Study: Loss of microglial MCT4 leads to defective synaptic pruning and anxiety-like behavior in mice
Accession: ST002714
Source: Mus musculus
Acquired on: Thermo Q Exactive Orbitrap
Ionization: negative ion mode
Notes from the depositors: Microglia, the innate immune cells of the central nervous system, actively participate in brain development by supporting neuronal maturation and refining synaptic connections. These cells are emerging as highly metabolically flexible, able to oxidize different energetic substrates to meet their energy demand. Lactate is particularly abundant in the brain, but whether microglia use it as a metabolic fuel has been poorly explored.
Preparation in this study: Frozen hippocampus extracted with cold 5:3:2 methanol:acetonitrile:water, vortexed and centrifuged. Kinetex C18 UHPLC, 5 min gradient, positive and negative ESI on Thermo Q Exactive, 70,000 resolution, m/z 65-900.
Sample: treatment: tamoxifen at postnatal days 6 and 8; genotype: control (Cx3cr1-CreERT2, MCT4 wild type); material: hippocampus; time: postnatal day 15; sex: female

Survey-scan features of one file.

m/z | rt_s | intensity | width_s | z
317.922 | 228 | 2.4e4 | 4 | -
314.893 | 228 | 2.1e4 | 4 | -
390.828 | 228 | 2.1e4 | 6 | -
166.890 | 228 | 2.1e4 | 4 | -
269.212 | 228 | 2.1e4 | 2 | -
472.797 | 228 | 2.0e4 | 2 | -
152.885 | 228 | 1.6e4 | 4 | -
346.917 | 228 | 1.6e4 | 3 | -
291.902 | 228 | 1.5e4 | 3 | -
116.938 | 228 | 1.1e4 | 4 | -
202.945 | 228 | 3.7e4 | 5 | -
344.921 | 228 | 2.8e4 | 4 | -
138.018 | 228 | 2.5e4 | 6 | -
512.802 | 228 | 1.9e4 | 5 | -
373.862 | 228 | 1.8e4 | 6 | -
309.856 | 228 | 2.5e4 | 5 | -
308.855 | 228 | 1.2e4 | 5 | -
200.985 | 228 | 8.8e3 | 16 | -
215.009 | 229 | 3.0e4 | 10 | -
306.857 | 229 | 2.1e4 | 4 | -
222.120 | 229 | 1.3e4 | 13 | -
312.855 | 229 | 3.7e4 | 6 | -
199.169 | 229 | 3.1e4 | 3 | -
208.934 | 229 | 2.4e4 | 5 | -
310.854 | 229 | 2.4e4 | 5 | -
311.856 | 229 | 2.0e4 | 3 | -
602.346 | 229 | 1.8e4 | 3 | -
171.019 | 229 | 1.5e4 | 8 | -
314.857 | 229 | 1.1e4 | 7 | -
372.862 | 230 | 8.0e4 | 6 | -
275.878 | 230 | 4.8e4 | 9 | -
132.922 | 230 | 4.6e4 | 7 | -
432.828 | 230 | 4.5e4 | 6 | 1
430.833 | 230 | 3.8e4 | 6 | 1
450.839 | 230 | 3.2e4 | 9 | 1
100.984 | 230 | 2.8e4 | 8 | -
297.243 | 230 | 2.4e4 | 4 | -
478.293 | 230 | 2.4e4 | 5 | 1
136.990 | 230 | 1.8e4 | 17 | -
98.965 | 230 | 1.7e4 | 10 | -
151.039 | 230 | 1.6e4 | 5 | -
325.184 | 230 | 1.6e4 | 6 | -
74.960 | 230 | 1.2e4 | 5 | -
454.831 | 230 | 1.2e4 | 8 | -
77.968 | 230 | 1.2e4 | 4 | -
227.041 | 230 | 1.1e4 | 13 | -
114.939 | 230 | 1.1e4 | 3 | -
166.974 | 230 | 9.8e3 | 7 | -
604.324 | 230 | 9.0e3 | 2 | -
138.909 | 230 | 8.6e3 | 5 | -
244.982 | 230 | 8.5e3 | 7 | -
100.924 | 230 | 7.4e3 | 4 | -
134.850 | 230 | 6.9e3 | 6 | -
176.894 | 230 | 2.3e4 | 11 | -
232.952 | 230 | 2.0e4 | 6 | -
223.118 | 230 | 1.4e4 | 15 | -
301.095 | 230 | 1.3e4 | 6 | -
200.858 | 230 | 1.1e4 | 6 | -
239.936 | 230 | 1.0e4 | 12 | -
409.235 | 230 | 9.3e3 | 2 | -
360.035 | 230 | 9.0e3 | 7 | -
146.023 | 230 | 2.9e4 | 13 | -
350.861 | 230 | 2.6e4 | 7 | -
225.185 | 230 | 1.5e4 | 2 | -
270.888 | 230 | 9.4e3 | 6 | -
117.931 | 230 | 8.3e3 | 7 | -
292.890 | 230 | 8.2e3 | 2 | -
241.074 | 231 | 3.7e4 | 11 | -
116.923 | 231 | 3.5e4 | 15 | -
136.963 | 231 | 2.7e4 | 6 | -
136.886 | 231 | 2.0e4 | 3 | -
374.805 | 231 | 1.9e4 | 8 | -
96.965 | 231 | 1.4e4 | 5 | -
177.902 | 231 | 1.3e4 | 13 | -
282.252 | 231 | 1.2e4 | 8 | -
146.027 | 231 | 1.2e4 | 10 | -
376.799 | 231 | 1.2e4 | 9 | -
178.890 | 231 | 1.1e4 | 8 | -
234.913 | 231 | 1.1e4 | 8 | -
261.025 | 231 | 7.9e3 | 15 | -
161.099 | 231 | 9.1e4 | 10 | 1
346.055 | 231 | 4.6e4 | 13 | -
240.076 | 231 | 3.9e4 | 9 | -
234.819 | 231 | 3.1e4 | 8 | -
116.923 | 231 | 3.0e4 | 18 | -
221.066 | 231 | 2.4e4 | 9 | -
213.185 | 231 | 1.3e4 | 3 | -
154.927 | 231 | 1.3e4 | 7 | -
167.019 | 231 | 1.2e4 | 12 | -
453.835 | 231 | 1.1e4 | 8 | -
93.000 | 231 | 1.1e4 | 14 | -
363.034 | 231 | 1.1e4 | 10 | -
80.973 | 231 | 1.0e4 | 9 | -
361.018 | 231 | 7.3e3 | 2 | -
332.877 | 232 | 2.1e4 | 8 | -
199.850 | 232 | 1.8e4 | 16 | -
252.924 | 232 | 1.8e4 | 8 | -
252.905 | 232 | 1.3e4 | 7 | -
147.029 | 232 | 1.3e4 | 9 | -
376.029 | 232 | 9.6e3 | 5 | -
171.047 | 232 | 9.2e3 | 8 | -
236.888 | 232 | 7.8e3 | 3 | -
192.022 | 232 | 7.1e3 | 4 | -
255.900 | 232 | 2.7e4 | 8 | -
273.883 | 232 | 2.7e4 | 49 | -
288.929 | 232 | 1.4e4 | 14 | -
426.021 | 232 | 1.4e4 | 8 | -
200.942 | 232 | 1.1e4 | 8 | -
217.988 | 232 | 1.0e4 | 13 | -
230.529 | 232 | 9.2e3 | 4 | -
179.883 | 232 | 7.0e3 | 6 | -
377.013 | 233 | 1.9e4 | 8 | -
158.924 | 233 | 1.0e4 | 10 | -
419.987 | 233 | 8.0e3 | 9 | -
100.990 | 233 | 6.5e3 | 14 | -
379.029 | 233 | 5.3e3 | 4 | -
178.883 | 233 | 5.1e4 | 9 | -
372.808 | 233 | 4.2e4 | 15 | -
259.022 | 233 | 4.2e4 | 13 | -
297.827 | 233 | 2.2e4 | 11 | -
98.972 | 233 | 2.0e4 | 11 | -
253.217 | 233 | 2.0e4 | 14 | -
216.928 | 233 | 1.6e4 | 13 | -
300.101 | 233 | 1.2e4 | 9 | -
229.011 | 233 | 1.2e4 | 11 | -
66.016 | 233 | 8.9e3 | 9 | -
147.048 | 233 | 7.3e3 | 22 | -
314.880 | 233 | 6.7e3 | 4 | -
191.019 | 233 | 8.0e4 | 13 | -
194.901 | 233 | 4.8e4 | 10 | -
197.894 | 233 | 4.6e4 | 11 | -
175.043 | 233 | 2.4e4 | 24 | -
254.913 | 233 | 2.3e4 | 7 | -
374.796 | 233 | 1.7e4 | 9 | -
194.896 | 233 | 1.6e4 | 5 | -
241.217 | 233 | 1.3e4 | 8 | -
156.958 | 233 | 9.5e3 | 16 | -
338.988 | 233 | 7.9e3 | 11 | -
194.936 | 233 | 7.0e3 | 7 | -
218.946 | 233 | 6.5e3 | 3 | -
227.201 | 234 | 3.4e4 | 10 | 1
323.028 | 234 | 1.1e4 | 14 | -
193.910 | 234 | 7.1e3 | 9 | -
228.064 | 234 | 6.3e3 | 21 | -
347.039 | 234 | 9.5e4 | 15 | 1
292.836 | 234 | 8.7e4 | 15 | -
144.976 | 234 | 2.2e4 | 2 | -
94.976 | 234 | 1.8e4 | 8 | -
276.820 | 234 | 1.7e4 | 12 | 1
234.941 | 234 | 1.6e4 | 9 | -
394.755 | 234 | 1.4e4 | 8 | -
373.808 | 234 | 1.4e4 | 11 | -
319.043 | 234 | 9.8e3 | 9 | -
236.902 | 234 | 7.2e3 | 6 | -
316.778 | 235 | 8.1e4 | 11 | 1
171.005 | 235 | 6.4e4 | 14 | -
134.889 | 235 | 4.1e4 | 5 | -
454.777 | 235 | 2.7e4 | 7 | 1
136.963 | 235 | 2.4e4 | 3 | -
362.050 | 235 | 2.4e4 | 11 | -
180.899 | 235 | 2.1e4 | 13 | -
275.871 | 235 | 2.1e4 | 8 | -
94.982 | 235 | 1.7e4 | 7 | -
237.988 | 235 | 1.3e4 | 8 | -
345.024 | 235 | 1.0e4 | 11 | -
256.903 | 235 | 8.4e3 | 11 | -
227.004 | 235 | 6.7e3 | 5 | -
218.852 | 235 | 5.4e4 | 16 | -
175.945 | 235 | 1.3e4 | 16 | -
314.838 | 235 | 8.9e3 | 10 | -
194.945 | 236 | 6.4e4 | 10 | -
132.945 | 236 | 1.8e4 | 10 | -
92.032 | 236 | 8.9e3 | 28 | -
278.809 | 236 | 6.4e3 | 5 | -
370.813 | 236 | 4.0e3 | 3 | -
176.935 | 236 | 7.5e4 | 11 | -
136.897 | 236 | 2.4e4 | 5 | -
136.963 | 236 | 1.9e4 | 5 | -
293.836 | 236 | 1.8e4 | 7 | -
314.784 | 236 | 1.5e4 | 10 | -
125.899 | 236 | 1.4e4 | 4 | -
176.942 | 236 | 1.3e4 | 12 | -
242.859 | 236 | 1.2e4 | 17 | -
240.858 | 236 | 9.7e3 | 14 | -
236.861 | 236 | 8.7e3 | 16 | -
306.076 | 236 | 7.6e3 | 5 | -
159.065 | 236 | 7.4e3 | 7 | -
338.066 | 236 | 6.2e3 | 16 | -
297.820 | 236 | 3.1e4 | 10 | -
222.125 | 236 | 2.9e4 | 26 | -
130.050 | 236 | 2.3e4 | 25 | -
244.939 | 236 | 2.2e4 | 19 | -
215.859 | 236 | 1.2e4 | 15 | -
232.939 | 236 | 1.2e4 | 13 | -
270.931 | 236 | 7.9e3 | 11 | -
317.837 | 236 | 7.6e3 | 14 | -
130.956 | 236 | 6.9e3 | 12 | -
236.887 | 236 | 6.8e3 | 7 | -
198.892 | 236 | 6.6e3 | 5 | -
241.860 | 236 | 6.3e3 | 15 | -
